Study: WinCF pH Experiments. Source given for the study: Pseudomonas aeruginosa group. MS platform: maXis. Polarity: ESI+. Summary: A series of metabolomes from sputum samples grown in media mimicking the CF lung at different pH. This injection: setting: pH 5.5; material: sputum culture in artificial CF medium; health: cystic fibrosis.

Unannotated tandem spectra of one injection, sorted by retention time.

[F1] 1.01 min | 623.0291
strong (>30%): 540.0196 623.0362
medium (5-30%): 125.9911 254.9739 368.3733 401.0776 540.0761 541.0109 558.0252 621.5169

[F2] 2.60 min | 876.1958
strong (>30%): 152.0569 161.0592 305.0525
medium (5-30%): 153.0674 179.0062 225.0871 232.0820 306.0528 627.1012 628.1146

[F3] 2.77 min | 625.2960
strong (>30%): 622.0249
medium (5-30%): 187.1046 189.0939 244.1208 357.1876 358.1295 367.0697 523.2534 566.4542 623.0345

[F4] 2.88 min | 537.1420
strong (>30%): 205.0170 223.0272 241.0382 371.0794
medium (5-30%): 224.0326 242.0415 259.0530 372.0815 389.0974 391.1274

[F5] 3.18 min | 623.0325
strong (>30%): 455.9857 539.9929 558.0230 623.0355
medium (5-30%): 128.0724 312.1315 369.0680 524.3480 538.1197 539.9999

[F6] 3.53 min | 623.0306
strong (>30%): 120.0811 184.0763 189.1212 233.1698 320.1201 405.2209 433.2122 540.0187 623.0313
medium (5-30%): 387.2168

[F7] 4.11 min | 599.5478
strong (>30%): 599.5504
medium (5-30%): 200.1406 249.1420 273.1208 337.2459 377.1696 387.9427 460.4106 462.4320 487.4087

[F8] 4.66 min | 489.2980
strong (>30%): 104.1044 227.2646 261.1206 270.1396 272.0739 274.1204 413.2771 443.8279 470.2851 480.1629

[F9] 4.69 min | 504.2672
strong (>30%): 504.2638
medium (5-30%): 124.1185 212.0996 232.0752 270.8489 321.2399 331.2242 341.1850 469.2360 470.3088

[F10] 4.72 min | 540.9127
strong (>30%): 210.0659 352.9477 354.9440 379.0300 380.0344 381.0327 540.9196
medium (5-30%): 152.9995 302.1509 382.0433

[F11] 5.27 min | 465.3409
strong (>30%): 184.0730
medium (5-30%): 104.9966 109.9982 121.1062 185.0792 253.2658 255.1770 264.2643 310.2729 331.0831

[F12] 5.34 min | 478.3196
strong (>30%): 478.3186
medium (5-30%): 129.0506 189.0802 224.1438 230.2468 293.2076 302.2617 308.0989 329.2086 337.2013

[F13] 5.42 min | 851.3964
strong (>30%): 437.1892
medium (5-30%): 119.0826 222.8839 264.2586 339.2604 435.3511 437.3026 438.1931 439.2061 808.0020

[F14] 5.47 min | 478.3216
strong (>30%): 478.3221
medium (5-30%): 169.1538 216.9117 241.0786 262.8802 307.1608 318.3015 337.2068 342.2981 374.2831

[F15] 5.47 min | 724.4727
strong (>30%): 437.1945
medium (5-30%): 185.0644 221.1449 308.3220 395.3019 437.2478 437.2935 438.1926 469.0547 682.3531

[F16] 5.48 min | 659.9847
strong (>30%): 244.2644
medium (5-30%): 117.0994 244.2214 245.2676 246.2916 392.0953 437.1896 438.2126 480.9029 490.1885

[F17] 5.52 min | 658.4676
strong (>30%): 244.2625
medium (5-30%): 154.0622 173.0752 245.2675 246.2711 261.1367 268.0788 428.3125 437.1994 561.0316

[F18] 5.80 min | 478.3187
strong (>30%): 478.3221
medium (5-30%): 132.1057 175.1419 250.0527 254.1715 329.1402 337.2775 338.3126 339.2894 459.1250

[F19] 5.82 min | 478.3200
strong (>30%): 478.3214
medium (5-30%): 105.0130 111.0788 135.1249 212.1635 267.1196 332.1855 337.2701 338.3098 460.2206

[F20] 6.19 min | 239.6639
strong (>30%): 138.0097 143.0703 151.0977 176.1665 179.1098 195.0910 198.0031 210.1152 218.1341 224.1196

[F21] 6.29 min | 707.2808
strong (>30%): 184.0740 365.1347
medium (5-30%): 325.1567 346.0971 366.1390 367.1451 407.1861 408.1923 462.0987 503.2001

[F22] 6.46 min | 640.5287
strong (>30%): 184.0721 365.1358
medium (5-30%): 104.1047 199.0690 242.2864 299.1601 366.1383 399.2491 485.2443 485.2731

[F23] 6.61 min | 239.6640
strong (>30%): 204.1193 218.1333
medium (5-30%): 109.0994 123.1226 136.0622 150.0812 194.0874 203.1125 208.1922 224.1352

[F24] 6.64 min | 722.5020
strong (>30%): 133.0861 184.0744 291.2276
medium (5-30%): 127.1460 177.1106 209.1193 221.1362 247.2051 335.2659 578.5158

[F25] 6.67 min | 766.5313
strong (>30%): 133.0851
medium (5-30%): 120.9925 147.0792 177.1129 178.1128 184.0735 193.1250 221.1410 291.2242 309.1844

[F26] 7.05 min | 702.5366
strong (>30%): 133.0856 177.1124 184.0733 339.2898
medium (5-30%): 109.0994 139.1151 175.0981 221.1394 321.2398 371.2232

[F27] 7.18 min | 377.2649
strong (>30%): 137.0917 171.1221 172.9524 177.1642 182.0888 193.1059 194.1542 211.1456 257.0223 319.3229

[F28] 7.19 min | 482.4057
strong (>30%): 133.0843
medium (5-30%): 114.0036 177.1119 239.1460 261.7122 270.3162 271.3369 341.3074 345.2215 347.1863

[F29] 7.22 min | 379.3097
strong (>30%): 379.3091
medium (5-30%): 95.0844 101.0562 133.1470 181.1213 182.0798 195.1299 210.9718 323.2628 361.0842

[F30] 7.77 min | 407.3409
strong (>30%): 184.0709 407.3421
medium (5-30%): 133.0857 137.1098 155.1816 182.1635 195.1161 209.8906 264.2692 347.2957

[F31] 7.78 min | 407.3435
strong (>30%): 407.3428
medium (5-30%): 107.0723 139.0395 150.1424 174.1413 184.0744 195.1241 264.2694 364.2954 405.2928

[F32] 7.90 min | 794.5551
strong (>30%): 184.0732 606.5534
medium (5-30%): 186.0804 495.4016 536.4475 553.2446 605.5520 607.5553 617.5102 635.5375

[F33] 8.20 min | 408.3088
strong (>30%): 136.0740 150.0891 164.1036 178.1179 192.1349 250.1782
medium (5-30%): 184.0705 206.1484 251.1757 266.1711

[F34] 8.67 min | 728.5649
strong (>30%): 184.0740 337.2746 339.2899 589.5525
medium (5-30%): 121.0988 247.2325 265.2600 307.2963 313.2697 588.5429

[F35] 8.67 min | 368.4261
strong (>30%): 368.4244
medium (5-30%): 101.0627 123.0922 125.1251 135.0120 136.0487 175.1532 220.9744 241.1136 244.2194

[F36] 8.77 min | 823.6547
strong (>30%): 184.0737
medium (5-30%): 185.0749 186.0820 204.0850 216.1314 423.3205 424.3251 441.3356 442.3546 764.5585

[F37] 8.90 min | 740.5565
strong (>30%): 184.0739 603.5381
medium (5-30%): 124.9980 146.9818 185.0759 329.2448 535.5084 599.4957 683.4875 737.5829

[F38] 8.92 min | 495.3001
strong (>30%): 495.3015
medium (5-30%): 240.2670 243.8310 268.3018 421.2910 493.4592
weak (<5%): 179.1797 382.3804 422.3443 460.7715

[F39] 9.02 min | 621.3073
strong (>30%): 184.0751 215.1417 223.0533 271.2044 279.1153 280.1190 335.1743 453.1209 509.1826 510.1855

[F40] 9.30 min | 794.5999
strong (>30%): 184.0733
medium (5-30%): 185.0747 195.0969 352.2852 653.5527 734.2154
weak (<5%): 158.9685 173.0908 539.6148 606.5529

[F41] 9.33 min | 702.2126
strong (>30%): 355.0689 356.0668 359.0293 429.0888
medium (5-30%): 223.0673 285.0113 297.0813 299.0605 357.0655 564.5334

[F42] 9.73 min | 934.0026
strong (>30%): 454.4972 455.5009
medium (5-30%): 172.1117 438.5091 480.5052 510.5677 522.6013 523.6057 739.5587 749.9787

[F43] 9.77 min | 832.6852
strong (>30%): 184.0717
medium (5-30%): 185.0739 349.2705 438.5024 454.4825 480.5233 522.5942 523.5928 652.6172 670.6401

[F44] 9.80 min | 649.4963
strong (>30%): 166.0992 647.4592 649.4946
medium (5-30%): 124.0855 282.3225 455.5000 529.4363 530.4736 647.5587 647.6314

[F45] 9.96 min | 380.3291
strong (>30%): 380.3334
medium (5-30%): 123.0805 124.0814 154.1654 172.1737 200.1710 228.2359 254.1392 282.3155 362.2859

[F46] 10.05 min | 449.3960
strong (>30%): 123.0412 124.0881 149.0240 187.0337 193.0091 212.2387 214.2532 220.1414 347.1741 447.2876

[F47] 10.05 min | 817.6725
strong (>30%): 184.0745
medium (5-30%): 185.0790 439.5021 455.4993 522.6010 523.5828 523.6180 536.5845 739.5576 814.8181

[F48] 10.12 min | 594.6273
strong (>30%): 115.0856 264.2693 282.2877 323.2721 592.5565
medium (5-30%): 265.2720 311.2962 313.3305 324.2563 592.6104

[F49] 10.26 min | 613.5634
strong (>30%): 613.5649
medium (5-30%): 111.1195 166.0975 193.0894 209.0712 336.3143 370.3221 536.5745 565.4902 611.6118

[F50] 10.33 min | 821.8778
strong (>30%): 184.0713 522.5956 536.5754 537.5767
medium (5-30%): 164.0073 286.1845 511.5600 523.6040 538.5760 819.5953

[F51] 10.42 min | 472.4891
strong (>30%): 472.4901
medium (5-30%): 81.0620 121.1023 163.0729 282.3172 287.1674 306.3337 315.1990 442.4067 469.5302

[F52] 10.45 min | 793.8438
strong (>30%): 184.0696 260.1640 522.5917 536.5704 537.5737 605.5517
medium (5-30%): 313.2773 510.5677 538.5817 791.5947

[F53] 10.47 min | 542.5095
strong (>30%): 283.2640 539.5940 540.5984
medium (5-30%): 110.1129 264.2656 282.3155 283.3214 284.2696 286.3141 521.5704

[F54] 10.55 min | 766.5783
strong (>30%): 164.0131 522.5887 766.5839
medium (5-30%): 184.0738 195.0059 203.1785 259.2393 358.0712 359.0416 537.5789

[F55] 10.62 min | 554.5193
strong (>30%): 252.2662 264.2699
medium (5-30%): 177.1634 258.3247 265.2696 270.2804 282.2778 311.2924 312.3036 518.4896

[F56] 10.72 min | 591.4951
strong (>30%): 529.4267 531.4736 589.4516 591.4976
medium (5-30%): 239.1449 308.3010 313.2764 529.4666 532.4878 589.5464

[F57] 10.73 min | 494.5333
strong (>30%): 494.5292
medium (5-30%): 109.1121 120.1414 244.2637 254.2812 272.2932 422.4052 423.3958 479.5332 492.5574

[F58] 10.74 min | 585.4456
strong (>30%): 585.4478
medium (5-30%): 123.1136 144.0929 298.3078 305.2959 311.2993 316.3132 582.5814 583.4845 583.5657

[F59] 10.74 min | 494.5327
strong (>30%): 494.5336
medium (5-30%): 121.0644 124.1127 157.0914 193.1494 240.2688 244.2643 268.3014 492.3290 492.5486

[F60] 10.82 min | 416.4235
strong (>30%): 416.4232
medium (5-30%): 108.0453 109.9691 150.0620 165.1196 178.1034 195.1109 206.1497 229.1173 332.2818

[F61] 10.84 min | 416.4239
strong (>30%): 416.4231
medium (5-30%): 118.0609 124.0907 213.1808 220.2061 279.0923 361.1299 369.2321 371.2401 375.2417

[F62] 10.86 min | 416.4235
strong (>30%): 416.4243
medium (5-30%): 119.0844 137.0864 145.0609 152.1138 176.0608 285.2891 331.3212 401.4031 414.4022

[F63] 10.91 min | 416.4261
strong (>30%): 416.4269
medium (5-30%): 97.0745 138.1041 139.0330 148.1186 177.1612 191.1011 255.1245 353.2542 357.1541

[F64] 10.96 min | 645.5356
strong (>30%): 645.5293
medium (5-30%): 109.0811 124.0857 140.1506 158.9614 203.1785 258.1778 344.2257 466.5422 643.5774

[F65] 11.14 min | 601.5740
strong (>30%): 601.5749
medium (5-30%): 95.1032 124.1099 197.0284 258.3257 259.2851 301.1967 311.3516 396.4515 560.5988

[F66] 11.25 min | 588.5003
strong (>30%): 306.2774 308.2979 323.3101 588.5007
medium (5-30%): 110.1076 133.0865 305.3048 310.3107 325.3225 586.5121

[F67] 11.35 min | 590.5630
strong (>30%): 306.2779 308.2934 309.2977 325.3197 590.5585
medium (5-30%): 323.3003 324.3071 338.3522 529.4692 587.5172

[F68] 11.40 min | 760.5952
strong (>30%): 184.0741
medium (5-30%): 135.0263 164.0953 185.0776 343.2318 689.6367 699.5356 702.6577 757.5900 757.7062

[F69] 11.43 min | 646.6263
strong (>30%): 264.2703
medium (5-30%): 124.0870 252.2657 280.3041 282.2757 282.3160 292.2985 632.6243 643.5667 646.6324

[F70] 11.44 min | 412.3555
strong (>30%): 412.3559
medium (5-30%): 109.0994 125.0379 144.9822 158.1498 159.1565 200.2191 266.2914 277.1860 410.4350

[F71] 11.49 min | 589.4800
strong (>30%): 306.2751 308.2942 587.4984 589.4743
medium (5-30%): 305.2900 307.2976 325.3434 326.3171 586.6020 587.5743

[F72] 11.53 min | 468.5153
strong (>30%): 466.5348 468.5167
medium (5-30%): 226.2531 240.2688 242.2860 254.2840 272.2957 450.5098
weak (<5%): 255.2954 258.2806

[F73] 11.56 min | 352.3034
strong (>30%): 352.2996
medium (5-30%): 101.0664 137.1310 158.9685 165.0915 173.0830 184.8835 213.1084 234.1543 281.1519

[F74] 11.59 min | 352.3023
strong (>30%): 352.3029
medium (5-30%): 105.0678 119.0086 125.1245 188.8476 194.1869 200.2077 212.2469 268.1563 326.2250

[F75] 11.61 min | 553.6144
strong (>30%): 254.2858 264.2687 268.2996 282.3163 492.5501
medium (5-30%): 265.2718 282.2798 464.5210 510.5605 534.5574

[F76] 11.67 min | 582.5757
strong (>30%): 254.2851 282.3120 298.3064 311.2919 582.5764
medium (5-30%): 299.3163 312.2905 339.2872 520.5813 521.5714

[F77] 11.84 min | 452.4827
strong (>30%): 452.4779
medium (5-30%): 98.0968 126.1047 127.0776 200.2077 202.0768 215.1207 221.0502 256.2688 258.2691

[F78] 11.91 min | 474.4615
strong (>30%): 210.1320 213.1307 247.2121 474.4604
medium (5-30%): 124.0836 146.9992 249.1850 262.0680 358.1318 407.3263

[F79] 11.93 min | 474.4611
strong (>30%): 150.0825 256.2621 270.3105 395.3268 471.5085 474.4627
medium (5-30%): 261.1408 290.9320 431.4037 448.4803

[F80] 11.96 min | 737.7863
strong (>30%): 452.4836 453.4854
medium (5-30%): 184.0715 284.3070 288.1921 454.4875 510.5663 538.6013 601.5312 703.5930

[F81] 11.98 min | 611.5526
strong (>30%): 611.5479
medium (5-30%): 163.1003 231.1859 254.2857 282.3188 311.2891 330.2448 337.2935 552.5793 608.5948

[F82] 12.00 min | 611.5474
strong (>30%): 611.5468
medium (5-30%): 105.0721 112.0846 124.0908 149.0458 254.2913 282.3176 312.3158 371.1907 608.6018

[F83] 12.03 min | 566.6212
strong (>30%): 282.3171 311.2966
medium (5-30%): 149.0219 254.2832 268.3012 282.2805 284.2959 308.3038 510.5626 511.5692

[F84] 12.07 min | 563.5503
strong (>30%): 264.2697 281.2909 282.2810 308.2947
medium (5-30%): 252.2655 282.3111 283.2797 299.3039 309.2986 325.3230

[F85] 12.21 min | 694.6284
strong (>30%): 494.5654 694.6286
medium (5-30%): 133.0854 202.1083 281.2652 455.4653 510.5753 538.5896 684.8019 691.5966

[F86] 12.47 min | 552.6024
strong (>30%): 254.2825 282.3134 296.3260 550.5929 552.6035
medium (5-30%): 255.2917 268.3015 284.2938 298.2995 532.5488

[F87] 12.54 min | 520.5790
strong (>30%): 264.2701 270.3191 520.5762
medium (5-30%): 219.1074 268.2965 282.3165 464.5231 506.5375 518.3255 518.5536

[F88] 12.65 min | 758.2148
strong (>30%): 184.0707 239.0899 299.0586 355.0660 429.0931
medium (5-30%): 240.0952 281.0513 356.0721 503.1097 504.1088

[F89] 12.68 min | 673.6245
strong (>30%): 166.0958
medium (5-30%): 124.0866 163.0934 165.1057 208.0582 379.0789 613.5258 615.5500 670.5817 671.6147

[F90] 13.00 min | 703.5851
strong (>30%): 184.0743
medium (5-30%): 107.9670 185.0759 311.2587 339.2874 700.6208 700.6597 701.5499 701.6372 701.6799

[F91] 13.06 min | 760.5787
strong (>30%): 184.0730
medium (5-30%): 109.0787 120.9684 184.1069 185.0735 249.1450 360.3673 377.2080 433.3333 758.7129

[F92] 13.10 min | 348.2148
strong (>30%): 148.0859 230.1416 231.1400
medium (5-30%): 107.0667 149.0675 150.0642 206.1399 208.1177 232.1430 248.1498

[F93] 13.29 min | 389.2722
strong (>30%): 362.2545 371.2661 371.7668 380.2686 380.7705
medium (5-30%): 180.9572 258.0385 264.2680 340.2978 363.2640
